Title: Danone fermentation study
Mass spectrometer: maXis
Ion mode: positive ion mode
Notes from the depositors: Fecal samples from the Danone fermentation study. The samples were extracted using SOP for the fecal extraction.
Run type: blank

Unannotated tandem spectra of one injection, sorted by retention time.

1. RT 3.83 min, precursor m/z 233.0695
86.095/44
105.031/25
150.001/19
153.974/19
160.991/55
170.915/22
172.952/42
197.015/26
209.063/100
211.940/25
215.026/41
220.933/41
229.986/21

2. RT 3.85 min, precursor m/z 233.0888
79.052/30
85.098/22
105.031/100
142.962/27
160.989/25
170.913/19
172.954/22
177.986/30
196.956/32
197.014/49
207.050/21
211.933/32
215.029/35
218.069/38
228.007/22
228.958/26

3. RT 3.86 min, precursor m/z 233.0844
105.034/71
117.994/30
127.048/31
140.979/23
150.978/25
168.949/24
179.001/100
190.963/32
197.005/30
209.062/35
209.951/33
215.024/35
218.069/29

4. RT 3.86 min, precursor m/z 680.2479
337.104/41
338.106/12
339.104/2
365.135/100
366.138/22
367.146/2

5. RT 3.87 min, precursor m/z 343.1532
105.032/35
106.034/3
135.077/3
163.074/100
164.075/14
177.004/3
212.003/3
220.921/2
247.165/3
281.035/2
283.023/4
287.115/2
303.076/3

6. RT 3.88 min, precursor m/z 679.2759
107.046/2
144.025/2
234.822/2
243.095/2
299.039/3
337.106/57
338.106/19
343.158/2
365.135/100
366.140/16
367.137/5
406.984/4
408.796/2
519.541/2
545.156/2
575.981/2
580.736/2
616.783/2
673.006/3

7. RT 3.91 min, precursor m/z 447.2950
99.988/6
105.042/7
152.909/6
154.941/9
178.996/4
197.009/6
205.045/5
217.022/4
234.081/4
242.991/9
277.044/5
321.231/5
322.959/6
323.187/6
337.125/10
341.012/5
365.036/8
374.869/4
376.979/4
386.968/7
393.965/7
399.044/4
417.046/4
418.944/5
418.981/7
431.346/7
441.003/5
447.291/100

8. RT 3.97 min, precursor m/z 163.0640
105.033/100
141.021/23
149.030/18

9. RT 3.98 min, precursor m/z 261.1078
85.099/8
154.942/6
176.946/5
194.129/7
202.036/7
202.072/6
220.937/5
224.957/9
249.049/6
250.304/6
251.044/5
261.108/100

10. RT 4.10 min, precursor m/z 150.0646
105.033/79
106.031/8
108.910/8
122.020/17
150.065/100

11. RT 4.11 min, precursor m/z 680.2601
337.103/56
338.107/8
365.136/100
366.137/27
367.136/6
393.128/2
498.916/2
504.526/2
509.504/2
521.707/2
591.308/2

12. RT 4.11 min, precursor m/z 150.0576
85.962/10
95.045/7
105.032/100
108.989/10
117.959/13
118.966/7
128.016/11
136.997/10
150.060/52

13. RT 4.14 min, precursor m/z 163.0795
95.046/11
105.007/13
105.032/100
108.054/11
109.100/11
118.024/21
122.020/21
135.074/15
140.035/13
146.060/14

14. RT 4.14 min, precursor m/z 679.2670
297.033/2
314.892/2
337.018/3
337.067/5
337.102/54
338.103/11
339.116/3
353.142/3
365.136/100
366.078/2
366.141/22
367.149/6
499.955/2
505.058/2
539.074/2
590.978/4
621.680/3
666.951/2

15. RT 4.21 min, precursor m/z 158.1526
85.064/11
102.092/6
114.969/6
123.856/5
128.950/8
135.946/6
142.013/6
158.154/100

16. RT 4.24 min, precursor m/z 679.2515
196.009/2
224.986/2
314.928/2
337.104/55
338.113/11
339.115/4
351.954/4
365.136/100
366.138/33
389.987/2
550.931/3
558.901/2
595.146/2
618.881/2

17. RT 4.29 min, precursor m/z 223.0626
105.034/78
136.962/27
143.967/18
152.949/17
158.932/13
175.095/17
176.979/17
198.144/19
198.990/19
199.899/19
200.044/18
207.032/52
209.011/56
210.023/18
213.981/16
214.903/14
218.955/13
223.062/100

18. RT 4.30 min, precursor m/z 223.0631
81.068/21
105.030/62
122.058/17
141.951/12
154.928/12
162.978/26
163.074/16
163.951/27
179.006/26
182.960/9
189.022/15
190.998/32
197.015/9
198.962/15
199.054/24
200.014/17
200.966/15
207.029/29
209.007/58
209.961/20
210.000/9
215.025/18
216.036/14
223.061/100

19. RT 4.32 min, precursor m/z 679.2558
229.780/4
252.086/3
323.820/2
337.107/70
338.070/2
338.110/16
339.119/3
365.136/100
366.138/19
367.141/8
502.017/3
616.693/3
636.037/2

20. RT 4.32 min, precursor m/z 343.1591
105.031/29
117.074/3
119.084/2
135.031/4
149.060/2
163.073/100
164.079/17
165.058/3
171.031/2
208.026/3
214.960/3
225.008/2
240.217/4
243.097/3
259.064/4
283.028/5
321.017/5
322.213/4
326.988/3
340.975/2

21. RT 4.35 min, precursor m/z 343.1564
105.031/21
134.913/2
143.010/3
149.063/2
163.075/100
164.076/15
190.964/2
212.988/3
215.025/3
248.993/2
254.958/2
276.098/2
308.992/3
315.033/3
330.922/3
332.902/3
341.260/2

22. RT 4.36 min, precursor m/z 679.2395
149.066/2
337.105/38
338.108/10
365.136/100
366.139/27
367.139/2
451.913/2
543.200/2
568.391/3
604.011/3

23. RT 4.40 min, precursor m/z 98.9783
75.881/91
90.949/37
96.009/100

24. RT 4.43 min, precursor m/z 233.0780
105.031/27
106.034/5
149.054/4
155.002/4
157.044/6
189.035/4
197.005/15
200.061/6
200.921/6
201.933/8
208.883/4
209.066/7
209.970/6
210.938/4
211.937/5
215.020/17
218.072/21
233.079/100

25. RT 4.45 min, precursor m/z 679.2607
149.009/2
164.086/2
190.962/3
204.084/3
207.160/3
253.738/2
257.053/4
313.271/3
320.068/2
330.869/2
336.959/3
337.105/79
338.104/14
343.776/4
348.877/2
355.114/4
365.067/5
365.136/100
366.137/23
367.137/7
391.083/2
431.095/2
436.840/2
475.079/3
525.005/2
559.203/2
567.585/3
604.955/2
615.403/3
676.371/2

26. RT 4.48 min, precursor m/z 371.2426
81.067/7
150.052/5
160.986/6
198.124/5
210.903/5
216.025/5
256.907/9
269.010/5
295.094/6
296.914/5
314.878/7
322.043/5
328.085/6
329.002/9
346.897/10
347.023/5
350.900/8
355.946/9
366.057/6
369.145/6
369.304/6
371.241/100

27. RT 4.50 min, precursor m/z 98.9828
80.972/5
87.003/7
98.984/100

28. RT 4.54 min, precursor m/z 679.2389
144.950/3
149.064/3
157.099/2
163.073/2
204.086/2
326.359/3
336.198/2
336.321/3
337.104/40
338.108/12
365.056/2
365.135/100
366.143/15
367.134/3
541.046/2
562.461/2
575.255/2
636.870/2
656.512/3
658.922/2

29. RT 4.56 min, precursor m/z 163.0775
105.031/100
117.980/13
138.020/24
140.026/12
145.070/11
150.973/13

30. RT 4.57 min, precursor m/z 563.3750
84.956/5
125.055/5
145.029/6
149.058/3
162.009/5
201.993/6
208.859/3
213.979/5
219.102/5
228.951/4
243.944/4
290.859/4
318.119/4
322.831/4
339.999/4
344.165/4
365.142/7
366.141/4
373.160/4
392.796/3
400.941/3
425.502/7
426.892/6
444.962/4
446.916/3
451.066/6
453.047/4
458.803/4
458.994/7
466.986/5
468.029/8
469.079/5
472.971/5
488.671/4
561.804/3
563.382/100

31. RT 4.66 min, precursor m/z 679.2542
238.038/3
337.104/36
338.108/4
339.109/3
365.135/100
366.139/21
367.139/3
503.982/3
527.351/2

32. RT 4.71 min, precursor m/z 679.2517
102.061/3
214.976/3
239.171/3
300.955/2
337.101/61
338.109/21
365.136/100
365.182/9
366.141/41
367.144/6
386.816/3
395.145/3
451.037/2
518.889/2
526.950/2
549.272/3
552.783/2
610.028/2
611.062/2
615.701/2
641.440/3

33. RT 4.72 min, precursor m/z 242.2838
123.082/6
164.917/7
183.115/8
184.916/7
185.925/11
195.982/8
215.022/5
216.016/7
224.099/5
231.920/8
242.281/100

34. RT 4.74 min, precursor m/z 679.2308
197.014/2
291.956/3
337.104/53
338.106/8
339.109/3
365.136/100
366.138/22
367.136/2
480.851/2
482.005/2
555.002/2
614.735/2
618.007/2

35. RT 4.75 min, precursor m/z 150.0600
105.008/10
105.033/100
127.941/10
132.001/12
150.061/60

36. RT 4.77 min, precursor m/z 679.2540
149.060/4
151.981/4
192.887/3
194.877/4
220.019/3
243.099/3
261.013/3
268.148/4
274.975/4
287.138/4
308.980/3
330.048/3
337.029/3
337.102/59
337.196/3
338.109/19
358.878/3
365.137/100
366.139/28
375.050/3
379.416/4
385.187/3
396.920/3
461.250/3
466.824/3
494.977/3
528.995/3
559.901/3
578.066/3
606.449/5
606.812/4
608.286/3
615.986/4
618.795/3
641.143/3
675.943/3

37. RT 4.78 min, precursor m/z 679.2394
139.994/2
241.116/3
246.979/2
315.049/2
337.008/2
337.104/29
338.111/7
339.117/4
365.135/100
366.137/14
367.133/2
377.066/3
389.910/2
526.971/3
589.938/2
617.018/3

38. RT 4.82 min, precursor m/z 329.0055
83.085/7
98.981/20
105.035/8
119.047/8
137.990/7
146.922/6
149.060/100
150.060/11
150.948/8
156.147/6
160.032/6
174.991/5
179.104/8
226.980/6
227.111/6
234.922/6
239.000/5
242.917/6
251.000/12
257.909/8
293.213/7
317.061/5
319.940/6
326.885/6
327.243/6
329.006/6

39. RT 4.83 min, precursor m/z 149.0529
78.039/8
105.032/100
106.035/9

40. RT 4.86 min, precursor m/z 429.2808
161.133/6
241.040/9
246.919/5
247.989/7
268.744/9
285.057/9
292.905/6
298.860/9
313.300/8
323.075/6
328.941/6
329.117/6
336.988/6
348.116/7
353.089/8
355.929/7
358.049/7
358.097/8
366.015/7
371.001/7
384.078/7
386.995/6
387.786/6
393.139/5
393.374/7
406.180/7
406.860/6
407.057/7
408.058/13
420.743/5
422.102/6
426.814/7
426.943/9
427.108/15
427.274/5
429.281/100
